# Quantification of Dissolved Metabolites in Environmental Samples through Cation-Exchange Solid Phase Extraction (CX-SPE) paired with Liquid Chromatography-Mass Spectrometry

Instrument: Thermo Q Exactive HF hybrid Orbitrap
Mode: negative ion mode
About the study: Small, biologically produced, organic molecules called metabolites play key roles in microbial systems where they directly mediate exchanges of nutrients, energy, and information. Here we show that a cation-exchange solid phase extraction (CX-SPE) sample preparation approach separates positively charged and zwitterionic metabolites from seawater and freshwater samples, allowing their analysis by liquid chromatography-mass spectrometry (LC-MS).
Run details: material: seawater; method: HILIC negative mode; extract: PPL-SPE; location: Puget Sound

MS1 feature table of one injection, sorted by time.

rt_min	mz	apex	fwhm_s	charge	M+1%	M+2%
13.87	312.902	3.6e4	105	-	-	-
13.94	94.004	7.2e4	8	-	-	-
13.95	74.993	1.9e5	145	-	-	-
13.95	114.935	1.0e5	10	-	-	-
13.95	136.942	8.8e4	21	-	-	-
13.95	141.030	3.7e4	71	-	-	-
13.97	157.011	4.5e4	51	-	-	-
13.98	61.027	5.9e4	16	-	-	-
14.03	110.939	6.7e4	38	-	-	-
14.05	125.899	6.9e4	72	-	-	-
14.07	61.009	3.8e4	26	-	-	-
14.07	381.204	3.6e4	19	-	-	-
14.10	98.035	9.5e4	16	-	-	-
14.10	61.998	7.3e4	8	-	-	-
14.12	61.017	1.3e5	10	-	-	-
14.12	79.029	6.9e4	8	-	-	-
14.12	61.005	3.9e4	28	-	-	-
14.13	61.017	9.2e4	18	-	-	-
14.15	114.935	1.1e5	17	-	-	-
14.15	180.077	5.1e4	22	-	-	-
14.15	162.030	5.0e4	49	-	-	-
14.15	252.101	4.4e4	23	-	-	-
14.16	246.930	7.9e4	84	-	-	-
14.16	223.074	3.8e4	32	-	-	-
14.18	61.027	5.5e4	26	-	-	-
14.21	135.019	3.9e4	75	-	-	-
14.23	126.019	3.8e4	46	-	-	-
14.28	149.008	1.8e5	29	-	-	-
14.31	171.030	5.0e4	13	-	-	-
14.33	189.040	1.9e5	11	-	-	-
14.33	139.006	9.7e4	33	-	-	-
14.35	200.986	7.9e4	16	-	-	-
14.35	118.998	5.1e4	19	-	-	-
14.36	231.088	4.0e4	34	-	-	-
14.41	61.998	6.4e4	15	-	-	-
14.41	320.896	3.6e4	85	-	-	-
14.44	139.006	8.0e4	24	-	-	-
14.44	215.056	5.6e4	25	-	-	-
14.49	61.003	4.4e4	8	-	-	-
14.49	109.051	3.7e4	12	-	-	-
14.53	116.959	6.1e4	128	-	-	-
14.54	122.054	4.2e4	20	-	-	-
14.54	144.020	3.7e4	14	-	-	-
14.58	76.990	4.1e4	118	-	-	-
14.61	264.899	1.1e5	15	-	-	-
14.63	110.969	3.9e4	20	-	-	-
14.66	116.024	1.7e5	13	-	-	-
14.66	210.078	1.3e5	16	-	-	-
14.66	156.056	1.0e5	10	-	-	-
14.66	94.004	9.2e4	10	-	-	-
14.66	117.020	7.5e4	11	-	-	-
14.66	104.024	7.4e4	16	-	-	-
14.66	162.078	6.8e4	21	-	-	-
14.66	229.084	6.5e4	14	-	-	-
14.66	125.023	5.5e4	12	-	-	-
14.66	207.088	5.5e4	12	-	-	-
14.66	226.073	5.2e4	14	-	-	-
14.66	187.073	4.9e4	18	-	-	-
14.66	97.003	4.1e4	22	-	-	-
14.66	219.089	4.0e4	24	-	-	-
14.66	158.055	3.8e4	20	-	-	-
14.66	119.035	3.8e4	10	-	-	-
14.66	220.084	3.7e4	51	-	-	-
14.67	160.062	7.4e4	12	-	-	-
14.67	198.954	5.9e4	35	-	-	-
14.67	258.922	3.8e4	117	-	-	-
14.69	224.906	1.7e5	15	-	-	-
14.69	287.954	8.4e4	15	-	-	-
14.69	300.866	7.0e4	11	-	-	-
14.69	330.871	5.1e4	16	-	-	-
14.69	257.116	4.5e4	8	-	-	-
14.69	366.927	4.1e4	15	-	-	-
14.69	61.010	4.1e4	37	-	-	-
14.69	143.070	3.7e4	7	-	-	-
14.69	155.045	3.7e4	7	-	-	-
14.72	245.067	4.0e4	9	-	-	-
14.74	260.874	1.6e5	9	-	-	-
14.74	262.954	1.1e5	7	-	-	-
14.74	243.088	9.1e4	12	-	-	-
14.74	176.057	5.3e4	9	-	-	-
14.74	117.045	5.3e4	15	-	-	-
14.74	311.078	4.6e4	7	-	-	-
14.74	209.976	4.4e4	17	-	-	-
14.75	210.972	2.2e5	16	-	-	-
14.75	203.056	1.7e5	6	-	-	-
14.75	270.939	1.7e5	8	-	-	-
14.75	217.072	1.2e5	9	-	-	-
14.75	158.047	1.0e5	15	-	-	-
14.75	178.062	7.6e4	26	-	-	-
14.75	151.062	7.2e4	11	-	-	-
14.75	357.084	5.6e4	11	-	-	-
14.75	380.824	5.5e4	8	-	-	-
14.75	255.100	5.0e4	26	-	-	-
14.75	218.105	4.9e4	19	-	-	-
14.75	285.062	4.9e4	10	-	-	-
14.75	315.073	4.9e4	9	-	-	-
14.75	242.105	4.8e4	3	-	-	-
14.75	229.072	4.7e4	5	-	-	-
14.75	355.104	4.5e4	20	-	-	-
14.75	275.078	4.2e4	10	-	-	-
14.75	383.099	4.0e4	12	-	-	-
14.75	399.094	4.0e4	9	-	-	-
14.75	132.039	3.8e4	20	-	-	-
14.77	138.970	2.4e5	9	-	-	-
14.77	270.926	2.2e5	6	-	-	-
14.77	191.019	1.1e5	7	-	-	-
14.77	358.841	8.7e4	7	-	-	-
14.77	329.088	6.1e4	5	-	-	-
14.77	341.088	5.8e4	9	-	-	-
14.77	345.083	5.7e4	4	-	-	-
14.77	371.099	5.6e4	11	-	-	-
14.77	313.093	5.0e4	11	-	-	-
14.77	269.943	5.0e4	11	-	-	-
14.77	273.062	4.9e4	4	-	-	-
14.77	343.104	4.6e4	9	-	-	-
14.77	369.120	4.0e4	9	-	-	-
14.77	148.112	3.6e4	13	-	-	-
14.79	253.915	8.7e4	5	-	-	-
14.79	218.944	6.8e4	5	-	-	-
14.79	254.912	6.7e4	4	-	-	-
14.79	369.083	6.4e4	7	-	-	-
14.79	343.068	5.7e4	7	-	-	-
14.79	212.134	4.3e4	6	-	-	-
14.79	397.115	4.0e4	8	-	-	-
14.80	528.951	1.2e5	13	-	-	-
14.80	175.936	8.5e4	12	-	-	-
14.80	232.883	6.6e4	19	-	-	-
14.80	151.051	5.8e4	29	-	-	-
14.80	648.901	5.8e4	4	-	-	-
14.82	61.003	9.4e4	8	-	-	-
14.82	211.280	4.4e4	21	-	-	-
14.84	97.009	1.5e5	11	-	-	-
14.84	314.865	4.9e4	11	-	-	-
14.85	120.937	2.2e5	12	-	-	-
14.85	236.884	1.9e5	8	-	-	-
14.85	135.056	1.4e5	32	-	-	-
14.85	161.083	1.1e5	32	-	-	-
14.85	203.094	9.2e4	36	-	-	-
14.85	95.060	7.9e4	14	-	-	-
14.85	198.927	7.8e4	6	-	-	-
14.85	180.942	7.4e4	14	-	-	-
14.85	211.074	7.3e4	14	-	-	-
14.85	227.467	7.1e4	11	-	-	-
14.85	88.003	6.4e4	31	-	-	-
14.85	155.035	6.0e4	10	-	-	-
14.85	217.909	5.8e4	12	-	-	-
14.85	143.035	3.8e4	12	-	-	-
14.87	176.916	2.3e5	10	-	-	-
14.87	409.002	2.3e5	11	-	-	-
14.87	314.877	1.9e5	9	-	-	-
14.87	134.915	1.8e5	12	-	-	-
14.87	61.027	1.3e5	14	-	-	-
14.87	81.952	9.3e4	12	-	-	-
14.87	198.919	8.1e4	7	-	-	-
14.88	95.951	2.5e5	12	-	-	-
14.88	218.905	2.1e5	12	-	-	-
14.88	254.895	1.8e5	9	-	-	-
14.88	138.984	1.2e5	9	-	-	-
14.88	684.972	9.0e4	11	-	-	-
14.88	136.952	8.1e4	5	-	-	-
14.88	100.959	7.5e4	11	-	-	-
14.88	157.011	6.3e4	18	-	-	-
14.88	206.163	3.9e4	39	-	-	-
14.88	218.914	3.8e4	7	-	-	-
14.90	96.713	1.8e5	10	-	-	-
14.90	97.206	1.8e5	10	-	-	-
14.90	123.901	1.8e5	416	-	-	-
14.90	67.029	1.6e5	16	-	-	-
14.90	94.004	8.9e4	8	-	-	-
14.90	176.997	8.2e4	11	-	-	-
14.90	212.132	6.3e4	98	-	-	-
14.90	97.047	5.9e4	7	-	-	-
14.90	194.877	4.6e4	7	-	-	-
14.91	96.909	1.8e5	11	-	-	-
14.91	61.017	1.3e5	18	-	-	-
14.91	114.935	1.1e5	39	-	-	-
14.91	97.010	7.4e4	6	-	-	-
14.91	227.470	7.1e4	9	-	-	-
14.91	152.917	6.2e4	16	-	-	-
14.91	212.018	5.1e4	48	-	-	-
14.93	141.000	1.2e5	73	-	-	-
14.93	176.933	1.1e5	12	-	-	-
14.93	492.880	8.1e4	17	-	-	-
14.93	63.999	6.9e4	32	-	-	-
14.95	218.944	8.2e4	8	-	-	-
14.95	156.926	5.9e4	11	-	-	-
14.96	336.859	2.3e5	18	-	-	-
14.96	253.915	9.1e4	5	-	-	-
14.96	288.950	7.5e4	9	-	-	-
14.96	343.068	7.1e4	9	-	-	-
14.96	355.068	6.3e4	6	-	-	-
14.96	330.893	5.9e4	5	-	-	-
14.96	648.902	5.8e4	6	-	-	-
14.96	369.083	5.7e4	7	-	-	-
14.96	301.057	5.7e4	6	-	-	-
14.96	341.089	5.2e4	8	-	-	-
14.96	357.083	5.1e4	8	-	-	-
14.96	329.088	5.0e4	8	-	-	-
14.96	345.083	4.8e4	5	-	-	-
14.96	270.939	4.7e4	5	-	-	-
